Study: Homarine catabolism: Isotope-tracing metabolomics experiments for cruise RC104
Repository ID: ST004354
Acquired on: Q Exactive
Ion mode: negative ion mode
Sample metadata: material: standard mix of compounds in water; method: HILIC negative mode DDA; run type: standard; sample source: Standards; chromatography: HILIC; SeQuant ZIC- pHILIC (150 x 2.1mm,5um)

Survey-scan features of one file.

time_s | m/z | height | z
404 | 116.8982 | 1.2e4 | -
406 | 103.9189 | 2.6e4 | -
406 | 139.9165 | 1.8e4 | -
407 | 119.0602 | 2.5e4 | -
407 | 146.0965 | 1.9e4 | -
408 | 212.0260 | 1.7e4 | -
408 | 116.0341 | 1.6e4 | -
408 | 182.9306 | 1.4e4 | -
408 | 84.0190 | 1.3e4 | -
408 | 146.0543 | 1.2e4 | -
409 | 160.0506 | 2.6e4 | -
409 | 211.9131 | 2.4e4 | -
409 | 132.0192 | 1.6e4 | -
409 | 115.0024 | 1.2e4 | -
410 | 272.0186 | 1.9e4 | -
410 | 114.9006 | 1.6e4 | -
410 | 150.0300 | 1.4e4 | -
412 | 121.0283 | 3.4e4 | -
412 | 100.7615 | 3.3e4 | -
412 | 235.9533 | 2.5e4 | -
412 | 164.0344 | 1.7e4 | -
413 | 325.1840 | 1.7e4 | -
414 | 101.9796 | 3.3e4 | -
414 | 61.0136 | 2.2e4 | -
414 | 294.9035 | 1.8e4 | -
416 | 94.9917 | 3.2e4 | -
416 | 222.9143 | 2.9e4 | -
416 | 75.9933 | 1.9e4 | -
416 | 236.1245 | 1.8e4 | -
417 | 215.9932 | 2.6e4 | -
417 | 123.9009 | 2.3e4 | -
417 | 71.0125 | 1.6e4 | -
418 | 211.2799 | 4.5e4 | -
418 | 246.9295 | 3.7e4 | -
420 | 61.0037 | 2.1e4 | -
421 | 61.0358 | 5.5e4 | -
421 | 166.9565 | 4.7e4 | -
421 | 264.1088 | 3.2e4 | -
422 | 114.0184 | 7.7e4 | -
422 | 173.0825 | 7.4e4 | -
422 | 198.0778 | 6.7e4 | -
422 | 121.0396 | 6.2e4 | -
422 | 111.0187 | 6.0e4 | -
422 | 137.0345 | 5.8e4 | -
422 | 90.0085 | 5.8e4 | -
422 | 144.0557 | 5.2e4 | -
422 | 225.0889 | 4.7e4 | -
422 | 74.0235 | 4.3e4 | -
422 | 190.0727 | 4.3e4 | -
422 | 162.0776 | 4.2e4 | -
422 | 116.0243 | 3.9e4 | -
422 | 202.0728 | 3.8e4 | -
422 | 117.0195 | 3.7e4 | -
422 | 152.0456 | 3.5e4 | -
422 | 133.0396 | 3.3e4 | -
422 | 146.0349 | 3.3e4 | -
422 | 69.0081 | 3.1e4 | -
422 | 135.0302 | 2.9e4 | -
422 | 119.0239 | 2.7e4 | -
422 | 200.0935 | 2.7e4 | -
422 | 61.0019 | 2.7e4 | -
422 | 123.0188 | 2.6e4 | -
422 | 164.0457 | 2.6e4 | -
422 | 138.0298 | 1.9e4 | -
423 | 100.7615 | 7.5e4 | -
423 | 135.0552 | 3.5e4 | -
423 | 104.0308 | 3.5e4 | -
423 | 165.0772 | 2.7e4 | -
426 | 215.0093 | 7.4e4 | -
426 | 133.0316 | 3.8e4 | -
426 | 123.0052 | 2.6e4 | -
427 | 90.9322 | 2.5e4 | -
427 | 206.1625 | 2.4e4 | -
428 | 101.0083 | 5.6e4 | -
428 | 235.9535 | 2.5e4 | -
429 | 61.0139 | 4.4e4 | -
429 | 93.0165 | 3.4e4 | -
430 | 211.9120 | 3.6e4 | -
432 | 149.0459 | 6.9e4 | -
432 | 172.0620 | 6.5e4 | -
432 | 101.0385 | 6.2e4 | -
432 | 177.0774 | 6.0e4 | -
432 | 189.0774 | 5.2e4 | -
432 | 211.2799 | 5.1e4 | -
432 | 76.9867 | 5.0e4 | -
432 | 96.0079 | 3.7e4 | -
432 | 216.0886 | 3.6e4 | -
432 | 105.9347 | 2.7e4 | -
433 | 212.2372 | 4.4e4 | -
434 | 61.0257 | 5.7e4 | -
434 | 63.9913 | 3.6e4 | -
436 | 162.0664 | 7.4e4 | -
436 | 167.0567 | 4.3e4 | -
438 | 212.1312 | 4.6e4 | -
438 | 104.0308 | 4.1e4 | -
438 | 61.0040 | 3.6e4 | -
439 | 61.1152 | 7.0e4 | -
439 | 63.9994 | 5.5e4 | -
439 | 158.9337 | 5.3e4 | -
439 | 112.9843 | 3.4e4 | -
439 | 100.9751 | 3.2e4 | -
440 | 114.0184 | 3.9e4 | -
440 | 118.0498 | 3.0e4 | -
441 | 93.0082 | 5.4e4 | -
441 | 146.0351 | 3.2e4 | -
443 | 96.9686 | 5.2e4 | -
443 | 206.1625 | 2.8e4 | -
443 | 118.0035 | 2.7e4 | -
444 | 125.0345 | 6.8e4 | -
444 | 76.9901 | 5.6e4 | -
444 | 132.8667 | 5.1e4 | -
444 | 211.2802 | 4.9e4 | -
444 | 144.9744 | 4.9e4 | -
444 | 105.9347 | 3.6e4 | -
444 | 71.0126 | 3.5e4 | -
445 | 224.9059 | 3.5e4 | -
445 | 152.9166 | 3.2e4 | -
445 | 336.3274 | 2.7e4 | -
445 | 199.1698 | 2.6e4 | -
445 | 211.9112 | 2.4e4 | -
446 | 168.0328 | 4.8e4 | -
446 | 161.0824 | 4.5e4 | -
446 | 152.0455 | 3.1e4 | -
446 | 284.0809 | 2.9e4 | -
447 | 94.9918 | 5.6e4 | -
447 | 101.0083 | 5.4e4 | -
447 | 101.1175 | 4.8e4 | -
448 | 101.9795 | 3.2e4 | -
448 | 159.8859 | 3.0e4 | -
449 | 101.0068 | 7.4e4 | -
449 | 80.0105 | 6.7e4 | -
449 | 168.0493 | 2.6e4 | -
451 | 239.1398 | 4.6e4 | -
451 | 61.0023 | 2.9e4 | -
451 | 123.0052 | 2.8e4 | -
451 | 96.9343 | 2.7e4 | -
451 | 104.0308 | 3.2e4 | -
453 | 101.0113 | 3.2e4 | -
453 | 100.9753 | 2.5e4 | -
453 | 117.9275 | 2.4e4 | -
454 | 103.9188 | 3.2e4 | -
455 | 141.0033 | 3.8e4 | -
455 | 101.0711 | 3.2e4 | -
455 | 100.9511 | 2.8e4 | -
456 | 211.9114 | 2.8e4 | -
456 | 212.1225 | 2.1e4 | -
458 | 319.1033 | 3.6e4 | -
458 | 188.9387 | 3.1e4 | -
458 | 235.9533 | 2.6e4 | -
458 | 61.0257 | 2.5e4 | -
459 | 157.0148 | 6.6e4 | -
460 | 305.1240 | 6.1e4 | -
460 | 99.0075 | 6.1e4 | -
460 | 128.0705 | 3.9e4 | -
460 | 123.9008 | 3.0e4 | -
460 | 222.9144 | 3.0e4 | -
460 | 212.2368 | 2.8e4 | -
461 | 311.1686 | 4.6e4 | -
461 | 284.2675 | 4.3e4 | -
461 | 121.0283 | 3.3e4 | -
461 | 169.0973 | 2.9e4 | -
461 | 200.0935 | 2.8e4 | -
462 | 129.0546 | 3.0e4 | -
462 | 154.0864 | 2.4e4 | -
462 | 143.0703 | 1.7e4 | -
464 | 176.9893 | 3.8e4 | -
464 | 134.8640 | 3.4e4 | -
464 | 234.9803 | 2.7e4 | -
464 | 164.0344 | 2.5e4 | -
465 | 121.0395 | 7.2e4 | -
465 | 125.0345 | 6.8e4 | -
465 | 63.9913 | 6.5e4 | -
465 | 160.0620 | 5.4e4 | -
465 | 102.0293 | 5.4e4 | -
465 | 103.9188 | 4.3e4 | -
465 | 161.0460 | 4.2e4 | -
465 | 202.0728 | 4.1e4 | -
465 | 101.0106 | 3.0e4 | -
465 | 112.0504 | 3.0e4 | -
465 | 113.0344 | 2.9e4 | -
465 | 127.0501 | 2.4e4 | -
465 | 118.0215 | 1.7e4 | -
466 | 101.2856 | 7.1e4 | -
466 | 115.0388 | 3.3e4 | -
468 | 104.0421 | 5.7e4 | -
468 | 188.0921 | 2.1e4 | -
469 | 160.0507 | 3.2e4 | -
469 | 183.0669 | 1.8e4 | -
470 | 159.0667 | 6.4e4 | -
470 | 184.0067 | 2.0e4 | -
470 | 162.0775 | 1.9e4 | -
472 | 164.0820 | 2.5e4 | -
472 | 164.0457 | 2.2e4 | -
472 | 92.0322 | 1.4e4 | -
473 | 157.0149 | 5.9e4 | -
474 | 76.0027 | 3.4e4 | -
474 | 101.0390 | 2.5e4 | -
474 | 108.0384 | 2.3e4 | -
474 | 348.0912 | 2.0e4 | -
475 | 61.1153 | 4.0e4 | -
475 | 228.0696 | 3.9e4 | -
475 | 112.0156 | 3.6e4 | -
477 | 165.0034 | 1.8e4 | -
478 | 61.0047 | 1.8e4 | -
479 | 61.0040 | 3.0e4 | -
479 | 193.9886 | 1.7e4 | -
481 | 328.9749 | 2.4e4 | -
481 | 117.0909 | 1.2e4 | -
482 | 138.0662 | 7.5e4 | -
482 | 134.0712 | 5.4e4 | -
482 | 114.0184 | 4.3e4 | -
482 | 69.0081 | 3.4e4 | -
482 | 211.9995 | 3.0e4 | -
482 | 161.0823 | 3.0e4 | -
482 | 216.0885 | 2.0e4 | -
482 | 165.0773 | 1.9e4 | -
482 | 62.0120 | 1.8e4 | -
482 | 140.0455 | 1.6e4 | -
483 | 162.0663 | 6.2e4 | -
483 | 156.0059 | 4.9e4 | -
483 | 198.0779 | 3.9e4 | -
483 | 96.0078 | 3.8e4 | -
483 | 176.9910 | 3.6e4 | -
483 | 76.9868 | 3.4e4 | -
483 | 256.9848 | 3.3e4 | -
483 | 133.0315 | 3.1e4 | -
483 | 94.0034 | 2.8e4 | -
483 | 190.0726 | 2.4e4 | -
483 | 203.0931 | 2.4e4 | -
483 | 138.0298 | 2.3e4 | -
483 | 119.0238 | 2.2e4 | -
483 | 166.0613 | 2.0e4 | -
483 | 161.0460 | 1.8e4 | -
483 | 100.9449 | 1.6e4 | -
483 | 98.0347 | 1.4e4 | -
484 | 187.0618 | 2.8e4 | -
485 | 101.0418 | 3.8e4 | -
485 | 113.0230 | 2.7e4 | -
485 | 71.0126 | 2.1e4 | -
487 | 61.9980 | 3.8e4 | -
487 | 307.0532 | 3.4e4 | -
487 | 268.0707 | 2.8e4 | -
487 | 229.9975 | 2.6e4 | -
488 | 103.0570 | 2.5e4 | -
488 | 103.0195 | 2.0e4 | -
489 | 150.0162 | 5.0e4 | -
489 | 289.0554 | 4.1e4 | -
489 | 211.9129 | 2.6e4 | -
489 | 194.9051 | 2.0e4 | -
490 | 88.0391 | 6.2e4 | -
490 | 212.2373 | 3.6e4 | -
490 | 103.0939 | 2.8e4 | -
490 | 96.9835 | 2.3e4 | -
490 | 137.0233 | 1.9e4 | -
490 | 176.8166 | 1.8e4 | -
492 | 129.0910 | 2.7e4 | -
492 | 102.7694 | 2.5e4 | -
492 | 103.3091 | 2.5e4 | -
492 | 336.3273 | 2.5e4 | -
493 | 168.0144 | 5.5e4 | -
493 | 235.9533 | 3.3e4 | -
493 | 117.9275 | 1.5e4 | -
495 | 108.0554 | 5.0e4 | -
495 | 66.0085 | 4.7e4 | -
495 | 161.0824 | 3.5e4 | -
495 | 147.0480 | 2.6e4 | -
495 | 190.0090 | 2.0e4 | -
495 | 84.0271 | 1.9e4 | -
496 | 96.0554 | 6.4e4 | -
496 | 90.0085 | 5.6e4 | -
496 | 93.0081 | 5.1e4 | -
496 | 189.0774 | 4.6e4 | -
496 | 123.0187 | 2.3e4 | -
496 | 200.0935 | 2.3e4 | -
496 | 206.0336 | 2.1e4 | -
497 | 103.0455 | 5.2e4 | -
497 | 101.0296 | 4.4e4 | -
497 | 212.0253 | 3.7e4 | -
497 | 121.0281 | 3.2e4 | -
497 | 103.0582 | 2.7e4 | -
497 | 61.0062 | 2.5e4 | -
497 | 166.9565 | 1.8e4 | -
497 | 95.0602 | 1.6e4 | -
499 | 148.1121 | 7.0e4 | -
499 | 289.0929 | 6.5e4 | -
499 | 212.0167 | 6.4e4 | -
499 | 283.6360 | 6.4e4 | -
499 | 61.0143 | 4.5e4 | -
499 | 61.0361 | 4.4e4 | -
499 | 61.1152 | 4.3e4 | -
499 | 146.0965 | 3.2e4 | -
499 | 215.9932 | 3.2e4 | -
499 | 212.1228 | 3.1e4 | -
499 | 208.0071 | 2.2e4 | -
500 | 212.1326 | 5.8e4 | -
500 | 158.0073 | 5.5e4 | -
500 | 103.0321 | 4.3e4 | -
500 | 133.0396 | 3.9e4 | -
500 | 110.0429 | 3.3e4 | -
500 | 165.0773 | 2.7e4 | -
500 | 188.9387 | 2.3e4 | -
500 | 199.1696 | 2.0e4 | -
500 | 227.2012 | 1.8e4 | -
501 | 124.0505 | 7.4e4 | -
501 | 212.1308 | 7.0e4 | -
501 | 125.0345 | 4.5e4 | -
501 | 92.0493 | 3.7e4 | -
501 | 216.0885 | 3.0e4 | -
501 | 146.0237 | 2.8e4 | -
501 | 118.0034 | 2.7e4 | -
501 | 222.9143 | 2.4e4 | -
501 | 150.0299 | 2.0e4 | -
501 | 61.9921 | 2.0e4 | -
503 | 136.0393 | 6.3e4 | -
503 | 116.0341 | 5.3e4 | -
503 | 157.1225 | 4.7e4 | -
503 | 101.0168 | 4.7e4 | -
503 | 206.1624 | 3.0e4 | -
503 | 94.0285 | 2.8e4 | -
503 | 139.0502 | 1.8e4 | -
503 | 85.0394 | 1.5e4 | -
503 | 115.0502 | 1.1e4 | -
504 | 226.0540 | 6.9e4 | -
504 | 212.0187 | 5.5e4 | -
504 | 135.0666 | 3.8e4 | -
504 | 173.0461 | 3.7e4 | -
504 | 119.0603 | 3.3e4 | -
504 | 89.0132 | 2.7e4 | -
504 | 127.0502 | 2.7e4 | -
504 | 120.0191 | 2.5e4 | -
504 | 159.8859 | 2.4e4 | -
504 | 200.0570 | 2.1e4 | -
504 | 184.0067 | 1.9e4 | -
504 | 148.0618 | 1.6e4 | -
504 | 191.0932 | 1.6e4 | -
504 | 146.0543 | 1.6e4 | -
504 | 96.9588 | 1.3e4 | -
504 | 101.9796 | 1.2e4 | -
505 | 100.7617 | 1.4e4 | -
506 | 61.9980 | 3.9e4 | -
506 | 74.0235 | 3.2e4 | -
508 | 123.0188 | 2.4e4 | -
508 | 186.0250 | 2.4e4 | -
508 | 222.9108 | 1.8e4 | -
508 | 100.9448 | 1.7e4 | -
508 | 87.0187 | 1.4e4 | -
509 | 212.8733 | 7.6e4 | -
509 | 121.0284 | 3.9e4 | -
509 | 215.0822 | 2.9e4 | -
509 | 141.9653 | 2.7e4 | -
510 | 211.9124 | 4.0e4 | -
510 | 61.0361 | 3.3e4 | -
510 | 168.0493 | 2.2e4 | -
511 | 152.0455 | 2.6e4 | -
511 | 69.0081 | 2.3e4 | -
511 | 264.9278 | 2.3e4 | -
511 | 171.1383 | 2.1e4 | -
511 | 164.0343 | 2.1e4 | -
511 | 154.9464 | 1.9e4 | -
511 | 182.9548 | 1.9e4 | -
511 | 101.0422 | 1.2e4 | -
513 | 246.9296 | 3.5e4 | -
513 | 61.9980 | 3.1e4 | -
513 | 114.9005 | 2.7e4 | -
513 | 84.0442 | 2.1e4 | -
513 | 104.0341 | 1.7e4 | -
513 | 176.8166 | 1.4e4 | -
514 | 133.9840 | 4.5e4 | -
514 | 132.8667 | 4.2e4 | -
514 | 212.0262 | 2.1e4 | -
515 | 84.0190 | 2.0e4 | -
515 | 304.9203 | 1.5e4 | -
517 | 144.0557 | 6.5e4 | -
517 | 160.0507 | 3.7e4 | -
517 | 225.0887 | 3.3e4 | -
517 | 210.0778 | 2.4e4 | -
517 | 148.0618 | 2.3e4 | -
517 | 174.0664 | 2.3e4 | -
517 | 201.0774 | 2.2e4 | -
517 | 200.9531 | 1.8e4 | -
517 | 142.0400 | 1.5e4 | -
518 | 264.1088 | 3.1e4 | -
518 | 240.9459 | 1.6e4 | -
518 | 212.0319 | 1.0e4 | -
519 | 116.9584 | 2.1e4 | -
519 | 115.0501 | 1.9e4 | -
519 | 116.8982 | 1.3e4 | -
519 | 257.9472 | 1.2e4 | -
520 | 238.9483 | 5.8e4 | -
520 | 113.0344 | 2.6e4 | -
520 | 160.0620 | 2.5e4 | -
520 | 61.0257 | 1.6e4 | -
520 | 84.0272 | 1.5e4 | -
520 | 206.9367 | 1.4e4 | -
520 | 106.0472 | 1.1e4 | -
522 | 108.0384 | 2.7e4 | -
522 | 174.0776 | 2.1e4 | -
522 | 143.0352 | 1.7e4 | -
522 | 164.0343 | 1.7e4 | -
522 | 160.9020 | 1.4e4 | -
